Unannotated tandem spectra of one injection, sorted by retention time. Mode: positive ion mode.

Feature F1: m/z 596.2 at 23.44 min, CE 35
560.9 | 100; 177.2 | 28; 385.1 | 28; 578.5 | 18; 411.1 | 14; 367.2 | 12; 519.1 | 5; 577.5 | 2

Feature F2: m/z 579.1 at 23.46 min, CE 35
561.0 | 100; 549.5 | 76; 367.2 | 74; 177.2 | 54; 569.6 | 46; 385.2 | 34; 548.3 | 29; 307.3 | 29; 547.0 | 23; 411.1 | 22; 195.2 | 21; 481.2 | 20; 255.2 | 18; 368.0 | 16; 550.5 | 16; 543.3 | 16; 514.1 | 15; 559.0 | 15; 520.5 | 12; 521.3 | 12; 556.4 | 11; 257.0 | 11; 360.3 | 10; 393.3 | 10; 524.6 | 8; 518.8 | 8; 490.5 | 8; 265.0 | 8; 185.3 | 7; 219.3 | 7; 396.4 | 6; 273.0 | 6; 267.3 | 6; 258.2 | 6; 448.3 | 6; 467.5 | 5

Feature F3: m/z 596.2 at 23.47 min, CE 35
561.0 | 100; 385.0 | 27; 177.1 | 27; 367.2 | 12; 411.1 | 11; 578.2 | 11; 578.8 | 7; 559.8 | 5; 410.4 | 3; 402.8 | 2

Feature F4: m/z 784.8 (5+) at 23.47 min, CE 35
955.8 | 100; 956.5 | 70; 943.9 | 28; 765.1 | 12; 944.8 | 11; 938.1 | 9; 951.5 | 9; 952.5 | 6; 948.9 | 6; 957.6 | 5; 953.3 | 4; 919.0 | 4; 919.8 | 3; 939.0 | 3; 905.4 | 3; 760.2 | 3; 909.4 | 3

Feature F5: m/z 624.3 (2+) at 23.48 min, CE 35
607.3 | 100; 413.3 | 47; 470.2 | 37; 395.3 | 16; 543.2 | 16; 551.0 | 14; 593.2 | 14; 608.3 | 14; 411.3 | 10; 380.1 | 9; 763.2 | 7; 959.1 | 7; 381.3 | 7; 939.2 | 6; 813.1 | 6; 195.2 | 5; 448.3 | 4; 373.2 | 4; 363.2 | 4; 460.9 | 4; 292.2 | 3; 597.3 | 3; 414.4 | 3; 601.1 | 3; 777.4 | 3; 294.3 | 3; 382.4 | 3; 439.1 | 2; 353.6 | 2; 795.4 | 2

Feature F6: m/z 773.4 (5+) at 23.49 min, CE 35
942.0 | 100; 941.2 | 22; 929.7 | 19; 930.5 | 7; 938.8 | 7; 905.4 | 6; 753.5 | 6; 934.8 | 6; 937.9 | 5; 923.7 | 4; 754.2 | 4; 904.7 | 3; 916.7 | 3; 936.9 | 2

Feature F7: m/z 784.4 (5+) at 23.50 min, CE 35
956.5 | 100; 955.8 | 99; 944.0 | 39; 764.9 | 16; 952.2 | 9; 949.2 | 9; 945.0 | 8; 938.2 | 7; 919.2 | 7; 953.0 | 4; 951.2 | 3; 905.4 | 3; 765.6 | 3; 948.1 | 3; 939.2 | 3; 761.1 | 3; 932.3 | 3; 955.1 | 2; 931.4 | 2; 909.4 | 2; 912.3 | 2

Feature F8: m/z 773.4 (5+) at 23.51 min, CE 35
941.9 | 100; 929.9 | 17; 938.5 | 6; 753.5 | 5; 905.4 | 5; 930.8 | 4; 924.0 | 4; 937.8 | 3; 754.2 | 2; 934.3 | 2

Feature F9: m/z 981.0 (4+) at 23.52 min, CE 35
1215.8 | 100; 1216.7 | 95; 934.1 | 74; 955.6 | 54; 1274.0 | 50; 1274.7 | 42; 952.1 | 39; 1154.1 | 31; 934.8 | 28; 1206.6 | 27; 1207.5 | 25; 1210.5 | 24; 1201.3 | 22; 1268.6 | 22; 956.4 | 21; 957.5 | 20; 1259.1 | 18; 1217.5 | 17; 965.1 | 16; 1218.4 | 14; 1211.9 | 14; 943.7 | 14; 1265.0 | 14; 1275.6 | 13; 961.7 | 13; 929.6 | 13; 1174.2 | 12; 1212.6 | 12; 1267.9 | 11; 1183.7 | 11; 1145.8 | 11; 944.7 | 11; 920.1 | 11; 1242.8 | 10; 955.0 | 10; 887.5 | 10

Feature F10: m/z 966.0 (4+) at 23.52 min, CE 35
1215.9 | 100; 1216.9 | 83; 1254.9 | 71; 919.5 | 63; 920.3 | 59; 1256.3 | 43; 1154.2 | 38; 941.8 | 38; 1206.7 | 32; 1201.6 | 30; 950.9 | 29; 1255.6 | 27; 938.0 | 24; 1182.8 | 23; 1144.9 | 22; 904.3 | 20; 1240.1 | 20; 1207.6 | 20; 934.5 | 20; 941.2 | 20; 1193.7 | 19; 935.3 | 18; 894.6 | 18; 924.8 | 18; 1134.8 | 17; 1248.7 | 17; 921.2 | 17; 1183.9 | 17; 1250.1 | 16; 922.9 | 16; 1140.4 | 16; 1170.4 | 15; 1185.7 | 14; 1193.0 | 14; 1167.8 | 13; 1168.4 | 13

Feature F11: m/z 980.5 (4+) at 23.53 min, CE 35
1215.9 | 100; 1216.8 | 100; 1274.5 | 56; 934.6 | 43; 934.0 | 42; 955.7 | 34; 1154.1 | 33; 1206.9 | 33; 1273.8 | 31; 956.4 | 29; 930.1 | 25; 949.0 | 23; 1264.6 | 20; 952.3 | 20; 1275.5 | 17; 951.5 | 17; 1201.7 | 17; 1206.1 | 16; 912.3 | 15; 1168.3 | 14; 957.5 | 14; 953.6 | 13; 927.6 | 13; 944.3 | 13; 1210.2 | 12; 916.3 | 12; 1259.6 | 11; 1267.8 | 11; 922.7 | 11; 910.9 | 10; 1174.3 | 10; 1200.8 | 10; 1258.1 | 10; 1243.4 | 10; 909.8 | 10; 903.0 | 10

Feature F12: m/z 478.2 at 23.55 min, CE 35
195.1 | 100; 249.0 | 72; 443.1 | 67; 425.1 | 53; 231.0 | 47; 407.2 | 35; 381.2 | 18; 442.4 | 15; 424.5 | 15; 303.2 | 13; 321.1 | 11; 213.0 | 11; 444.0 | 7; 196.3 | 7; 135.2 | 6; 426.1 | 6; 408.3 | 5; 285.2 | 5; 177.1 | 4; 363.4 | 4; 263.2 | 4; 232.0 | 4; 389.3 | 3; 250.0 | 3; 149.2 | 2

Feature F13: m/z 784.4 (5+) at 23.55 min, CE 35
956.3 | 100; 955.6 | 55; 944.0 | 23; 765.0 | 12; 948.9 | 8; 951.4 | 7; 952.3 | 7; 919.3 | 6; 938.1 | 5; 765.8 | 4; 953.1 | 3; 939.4 | 3; 945.0 | 3; 906.2 | 3; 909.8 | 3; 741.9 | 2; 957.6 | 2; 770.1 | 2; 941.5 | 2; 905.4 | 2; 912.2 | 2

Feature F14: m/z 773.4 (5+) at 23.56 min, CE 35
942.0 | 100; 930.1 | 17; 941.3 | 11; 753.7 | 8; 938.3 | 7; 929.4 | 7; 937.2 | 4; 923.5 | 4; 924.5 | 3; 934.5 | 3; 904.8 | 3; 905.5 | 2

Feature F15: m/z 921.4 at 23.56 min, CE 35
461.2 | 100; 805.0 | 79; 894.9 | 71; 904.6 | 70; 691.1 | 65; 604.7 | 64; 478.9 | 48; 410.0 | 40; 896.4 | 39; 676.5 | 39; 442.7 | 36; 655.3 | 31; 836.9 | 28; 829.7 | 22; 809.9 | 19; 766.3 | 17; 419.5 | 11; 713.2 | 9; 831.1 | 7; 387.8 | 4

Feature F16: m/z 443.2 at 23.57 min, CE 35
425.2 | 100; 249.1 | 56; 230.9 | 29; 407.2 | 22; 381.2 | 9; 424.6 | 8; 195.2 | 8; 303.3 | 4; 213.0 | 4; 127.1 | 3; 295.1 | 3; 259.1 | 3; 285.2 | 2; 183.1 | 2

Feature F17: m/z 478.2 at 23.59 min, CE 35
195.1 | 100; 443.0 | 97; 425.0 | 72; 249.0 | 70; 231.0 | 46; 407.2 | 44; 381.1 | 16; 303.1 | 15; 213.0 | 12; 321.1 | 11; 196.2 | 11; 444.1 | 9; 426.1 | 7; 408.3 | 7; 177.2 | 7; 363.2 | 6; 389.2 | 6; 285.1 | 6; 135.2 | 5; 263.0 | 4; 250.0 | 4; 424.0 | 4; 382.3 | 3; 232.1 | 3; 460.8 | 3; 149.2 | 3; 304.3 | 2

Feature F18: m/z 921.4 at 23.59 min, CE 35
829.1 | 100; 672.9 | 81; 785.0 | 79; 676.1 | 45; 461.2 | 35; 865.7 | 32; 497.1 | 32; 439.3 | 30; 740.4 | 29; 568.8 | 26; 479.2 | 24; 757.7 | 24; 425.1 | 23; 659.4 | 22; 690.7 | 19; 789.7 | 18; 866.3 | 17; 795.5 | 15; 890.0 | 13; 711.3 | 12; 836.0 | 12; 469.2 | 12; 684.8 | 12; 443.4 | 5

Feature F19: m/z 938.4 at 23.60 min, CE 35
775.2 | 100; 478.4 | 72; 631.1 | 66; 823.3 | 39; 759.4 | 35; 420.3 | 28; 454.9 | 28; 608.5 | 26; 769.3 | 26; 773.5 | 21; 514.0 | 21; 707.2 | 20; 629.8 | 18; 866.4 | 16; 890.5 | 15; 789.8 | 11; 847.2 | 11; 777.1 | 9; 756.4 | 9; 446.5 | 7

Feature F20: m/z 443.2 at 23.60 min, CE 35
425.2 | 100; 249.1 | 74; 231.0 | 33; 407.2 | 26; 424.6 | 16; 195.1 | 10; 381.3 | 9; 127.0 | 7; 213.0 | 4; 248.4 | 3; 183.0 | 3; 303.3 | 3; 294.7 | 2; 321.1 | 2; 177.3 | 2

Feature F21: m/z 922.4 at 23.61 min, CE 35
690.2 | 100; 478.8 | 45; 293.4 | 45; 460.8 | 45; 304.8 | 42; 870.6 | 39; 817.8 | 39; 608.4 | 38; 854.8 | 37; 904.6 | 30; 463.3 | 30; 443.0 | 21; 622.9 | 16; 625.3 | 15; 303.0 | 14; 591.1 | 13; 317.1 | 11; 844.2 | 9; 833.0 | 9; 878.9 | 8; 597.2 | 7; 698.4 | 7

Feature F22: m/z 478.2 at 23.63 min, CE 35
195.1 | 100; 443.0 | 92; 249.0 | 64; 425.1 | 57; 231.0 | 46; 407.2 | 44; 381.2 | 15; 303.2 | 14; 442.1 | 10; 321.2 | 9; 213.2 | 9; 177.2 | 8; 135.2 | 7; 444.1 | 7; 389.3 | 6; 408.3 | 5; 285.2 | 5; 424.1 | 5; 250.0 | 4; 196.1 | 4; 232.0 | 4; 263.1 | 4; 426.2 | 3; 363.1 | 3; 382.2 | 3; 245.3 | 3

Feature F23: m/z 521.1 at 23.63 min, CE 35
273.2 | 100; 503.0 | 66; 271.1 | 49; 315.1 | 39; 485.1 | 36; 381.1 | 35; 297.2 | 27; 339.2 | 20; 383.2 | 12; 195.2 | 12; 272.2 | 11; 504.1 | 8; 467.1 | 5; 274.2 | 4; 363.1 | 4; 365.1 | 4; 486.0 | 4; 433.1 | 3; 382.2 | 3; 441.2 | 2

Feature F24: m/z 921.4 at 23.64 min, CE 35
829.7 | 100; 904.4 | 75; 890.9 | 63; 892.2 | 42; 324.3 | 23; 875.6 | 20; 902.7 | 14; 733.4 | 14; 531.0 | 12; 587.4 | 12; 859.0 | 12; 259.3 | 10; 759.9 | 10; 496.5 | 5; 633.1 | 5; 695.4 | 4; 758.4 | 4; 643.6 | 3

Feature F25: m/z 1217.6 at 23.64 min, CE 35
909.0 | 100; 777.1 | 82; 437.4 | 80; 775.1 | 79; 614.4 | 74; 601.0 | 73; 764.2 | 67; 906.8 | 64; 758.9 | 64; 631.2 | 62; 1053.2 | 59; 597.4 | 55; 583.0 | 52; 937.3 | 50; 613.2 | 48; 1069.2 | 48; 565.3 | 46; 1054.4 | 45; 741.0 | 45; 419.5 | 44; 907.7 | 44; 609.2 | 43; 438.3 | 41; 763.0 | 40; 595.4 | 39; 547.4 | 39; 615.1 | 38; 455.2 | 35; 596.5 | 35; 1097.1 | 34; 1071.3 | 33; 457.3 | 33; 738.9 | 33; 633.3 | 32; 439.3 | 30; 421.3 | 30

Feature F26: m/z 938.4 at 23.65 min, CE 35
631.1 | 100; 775.0 | 67; 437.5 | 32; 595.4 | 31; 775.9 | 31; 419.4 | 29; 455.3 | 20; 632.2 | 18; 431.4 | 17; 439.5 | 15; 743.7 | 14; 596.4 | 13; 315.8 | 13; 613.4 | 13; 454.0 | 13; 443.0 | 11; 478.1 | 10; 407.2 | 9; 438.2 | 7; 918.2 | 7; 706.6 | 6; 391.3 | 6; 722.1 | 6; 377.4 | 6; 776.6 | 5; 581.5 | 5; 327.5 | 4; 810.4 | 4; 483.3 | 4; 831.1 | 4; 477.2 | 4; 325.1 | 4; 792.6 | 4; 627.8 | 3; 667.2 | 3; 738.9 | 3

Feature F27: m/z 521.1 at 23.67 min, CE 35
273.2 | 100; 503.1 | 61; 315.1 | 42; 485.1 | 39; 381.1 | 34; 271.1 | 30; 297.2 | 24; 339.2 | 20; 195.2 | 12; 504.1 | 10; 383.2 | 10; 272.3 | 9; 467.1 | 6; 274.3 | 6; 382.3 | 5; 486.2 | 4; 365.1 | 3; 363.3 | 3; 316.2 | 3; 298.2 | 2

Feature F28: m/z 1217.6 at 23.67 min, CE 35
907.2 | 100; 437.3 | 71; 775.2 | 68; 909.0 | 62; 631.1 | 56; 419.3 | 51; 1052.9 | 47; 763.2 | 42; 776.2 | 39; 596.2 | 37; 597.4 | 37; 966.8 | 36; 595.3 | 35; 613.2 | 33; 455.2 | 32; 777.2 | 30; 438.4 | 27; 632.2 | 25; 741.3 | 23; 600.9 | 21; 1069.2 | 21; 614.2 | 21; 565.4 | 21; 583.2 | 18; 1055.0 | 18; 439.3 | 15; 421.4 | 14; 615.1 | 14; 632.8 | 14; 910.1 | 14; 581.2 | 13; 764.5 | 13; 907.9 | 13; 762.4 | 12; 1070.2 | 12; 757.1 | 12

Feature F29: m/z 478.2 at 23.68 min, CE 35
195.1 | 100; 443.0 | 61; 425.0 | 57; 249.0 | 54; 231.0 | 40; 407.1 | 39; 442.3 | 16; 381.2 | 15; 303.2 | 12; 177.1 | 9; 321.2 | 9; 213.1 | 9; 248.4 | 6; 135.2 | 6; 444.2 | 6; 408.2 | 5; 426.2 | 5; 285.2 | 4; 196.2 | 4; 363.2 | 4; 423.9 | 3; 460.6 | 3; 250.0 | 3; 231.9 | 3; 389.0 | 2; 159.2 | 2; 382.3 | 2

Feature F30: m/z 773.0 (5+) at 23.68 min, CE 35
941.9 | 100; 929.8 | 17; 938.3 | 6; 753.4 | 5; 934.8 | 5; 937.2 | 4; 754.0 | 4; 930.6 | 4; 923.9 | 3; 905.3 | 3; 940.9 | 2

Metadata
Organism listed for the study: Glycine max
MS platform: LTQ-FT (Thermo Fisher Scientific)
Sample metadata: organism: Glycine max; cultivar: Kamogawashichiri; tissue: green seed
Study: Comparison of seed metabolites among soybean varieties
Accession: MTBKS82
